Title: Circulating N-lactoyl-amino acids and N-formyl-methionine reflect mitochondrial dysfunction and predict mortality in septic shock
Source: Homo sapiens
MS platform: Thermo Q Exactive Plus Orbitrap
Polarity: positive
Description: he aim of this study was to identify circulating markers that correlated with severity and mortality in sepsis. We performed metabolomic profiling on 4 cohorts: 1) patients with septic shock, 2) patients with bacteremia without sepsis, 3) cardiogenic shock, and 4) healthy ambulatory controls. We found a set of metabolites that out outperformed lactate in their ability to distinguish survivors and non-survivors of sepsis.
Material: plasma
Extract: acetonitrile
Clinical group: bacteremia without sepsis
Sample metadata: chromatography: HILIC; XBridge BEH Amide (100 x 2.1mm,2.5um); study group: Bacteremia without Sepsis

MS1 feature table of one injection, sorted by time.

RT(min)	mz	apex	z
1.50	804.553	8.1e5	1
1.50	89.952	6.6e5	-
1.50	820.618	6.4e5	1
1.50	820.584	6.2e5	1
1.50	92.843	5.6e5	-
1.50	124.999	5.1e5	-
1.50	830.567	4.7e5	1
1.50	216.123	4.1e5	-
1.50	764.557	2.6e5	-
1.50	84.618	2.5e5	-
1.50	840.620	1.5e5	-
1.50	201.639	1.3e5	-
1.50	463.264	1.2e5	-
1.52	86.838	8.9e5	-
1.52	221.078	8.8e5	-
1.52	792.552	8.7e5	1
1.52	163.075	6.9e5	-
1.52	125.060	6.2e5	-
1.52	794.566	5.2e5	1
1.52	90.176	4.8e5	-
1.52	796.583	4.6e5	1
1.52	151.075	3.8e5	-
1.52	798.597	3.4e5	1
1.52	748.525	3.2e5	-
1.52	750.543	2.3e5	-
1.52	774.542	2.0e5	-
1.52	140.010	1.8e5	-
1.54	768.552	9.2e5	1
1.54	766.535	7.8e5	1
1.54	152.070	7.4e5	-
1.54	98.984	7.0e5	-
1.54	770.566	5.8e5	1
1.54	84.060	5.8e5	-
1.54	778.537	4.2e5	1
1.54	87.621	4.1e5	-
1.54	86.096	3.8e5	-
1.54	754.537	3.5e5	1
1.54	790.537	2.5e5	-
1.54	828.611	2.4e5	-
1.54	90.091	2.3e5	-
1.54	196.647	1.5e5	-
1.54	85.841	1.2e5	-
1.54	87.733	1.1e5	-
1.56	189.639	5.4e5	-
1.56	738.506	2.1e5	-
1.56	189.890	2.1e5	-
1.56	235.182	1.5e5	-
1.58	746.604	9.2e5	1
1.58	742.536	7.9e5	1
1.58	740.522	6.2e5	1
1.58	706.536	5.3e5	1
1.58	81.393	4.2e5	-
1.58	84.730	3.8e5	-
1.58	135.101	3.6e5	-
1.58	718.572	3.2e5	1
1.58	760.508	2.8e5	-
1.58	704.524	2.7e5	-
1.58	193.143	2.7e5	-
1.58	610.430	2.5e5	-
1.58	624.446	1.9e5	-
1.58	234.133	1.8e5	-
1.58	431.315	1.7e5	-
1.58	81.504	1.7e5	-
1.58	194.138	1.7e5	-
1.58	81.617	1.3e5	-
1.60	138.055	4.4e5	-
1.60	159.101	3.1e5	-
1.60	822.563	2.7e5	-
1.60	798.562	2.4e5	-
1.60	177.112	2.3e5	-
1.60	87.622	2.0e5	-
1.60	87.508	1.7e5	-
1.60	169.133	1.1e5	-
1.62	398.326	7.5e5	-
1.62	776.577	7.4e5	1
1.62	581.291	6.5e5	1
1.62	467.225	5.7e5	-
1.62	165.091	5.2e5	-
1.62	511.250	5.1e5	-
1.62	226.164	5.0e5	-
1.62	77.949	4.8e5	-
1.62	786.659	4.7e5	-
1.62	333.717	4.7e5	2
1.62	673.527	3.8e5	-
1.62	256.299	3.7e5	-
1.62	428.374	3.7e5	-
1.62	727.573	3.4e5	-
1.62	627.534	3.4e5	-
1.62	501.335	3.4e5	-
1.62	313.211	3.3e5	-
1.62	429.269	3.0e5	-
1.62	363.198	3.0e5	-
1.62	130.065	2.7e5	-
1.62	582.245	2.7e5	-
1.62	319.172	2.5e5	-
1.62	802.594	2.3e5	-
1.62	596.414	2.2e5	-
1.62	484.308	2.1e5	-
1.62	612.409	2.1e5	-
1.62	78.061	2.0e5	-
1.62	579.276	1.9e5	-
1.62	147.101	1.5e5	-
1.62	252.123	1.4e5	-
1.62	591.317	1.2e5	-
1.62	251.200	1.1e5	-
1.64	423.198	6.5e5	-
1.64	785.648	5.6e5	-
1.64	408.269	5.6e5	2
1.64	379.172	5.5e5	-
1.64	689.558	5.4e5	1
1.64	754.479	4.9e5	1
1.64	904.588	4.8e5	-
1.64	809.649	4.6e5	1
1.64	555.276	3.6e5	-
1.64	407.225	3.6e5	-
1.64	456.368	3.5e5	-
1.64	757.620	3.4e5	-
1.64	495.277	2.9e5	-
1.64	133.085	2.9e5	-
1.64	218.121	2.5e5	-
1.64	626.426	2.4e5	-
1.64	335.146	2.3e5	-
1.64	415.196	2.2e5	-
1.64	355.730	2.0e5	2
1.64	78.285	1.6e5	-
1.64	165.112	1.5e5	-
1.64	100.565	1.3e5	-
1.64	179.106	1.3e5	-
1.64	275.146	1.2e5	-
1.64	94.065	1.2e5	-
1.64	95.085	9.3e4	-
1.64	167.107	9.0e4	-
1.66	365.232	8.5e5	1
1.66	500.304	6.0e5	1
1.66	816.621	5.2e5	1
1.66	589.302	3.6e5	-
1.66	392.279	3.4e5	-
1.66	430.283	3.1e5	-
1.66	330.246	2.4e5	-
1.66	798.504	2.0e5	-
1.66	180.102	1.1e5	-
1.68	285.123	5.3e5	-
1.68	179.128	2.5e5	-
1.68	654.420	1.1e5	-
1.68	390.263	9.4e4	-
1.68	85.028	7.1e4	-
1.70	544.339	9.2e5	1
1.70	356.279	6.7e5	1
1.70	542.323	6.3e5	1
1.70	400.196	5.4e5	-
1.70	546.355	3.0e5	-
1.70	510.355	2.8e5	-
1.70	820.468	2.2e5	-
1.70	204.087	2.1e5	-
1.70	300.134	2.0e5	-
1.70	776.441	2.0e5	-
1.70	602.299	1.9e5	-
1.70	255.174	1.9e5	-
1.70	273.185	1.8e5	-
1.70	328.230	1.5e5	-
1.70	157.083	1.3e5	-
1.70	417.336	1.2e5	-
1.72	302.214	9.1e5	1
1.72	482.324	5.7e5	1
1.72	518.320	5.2e5	1
1.72	366.263	3.9e5	-
1.72	502.292	3.8e5	1
1.72	442.352	2.8e5	-
1.72	508.376	2.5e5	-
1.72	844.653	2.3e5	1
1.72	554.393	2.2e5	-
1.72	410.290	1.7e5	-
1.72	104.107	1.3e5	-
1.72	208.133	8.4e4	-
1.72	116.107	7.5e4	-
1.72	164.070	6.9e4	-
1.74	494.323	8.2e5	1
1.74	130.086	5.9e5	-
1.74	480.308	4.2e5	1
1.74	132.102	2.5e5	-
1.74	440.337	1.2e5	-
1.74	500.276	1.1e5	-
1.74	287.139	8.7e4	-
1.74	166.050	6.7e4	-
1.76	478.292	5.9e5	1
1.76	340.248	4.8e5	1
1.76	330.263	1.5e5	-
1.76	898.784	1.2e5	1
1.76	144.982	8.3e4	-
1.76	81.053	5.9e4	-
1.78	184.060	7.6e5	1
1.78	874.784	4.3e5	1
1.78	454.292	3.6e5	-
1.78	872.769	2.4e5	1
1.78	468.308	1.7e5	-
1.78	414.321	1.6e5	-
1.78	337.142	8.6e4	-
1.78	922.784	7.4e4	-
1.78	846.753	6.4e4	-
1.78	587.286	6.0e4	-
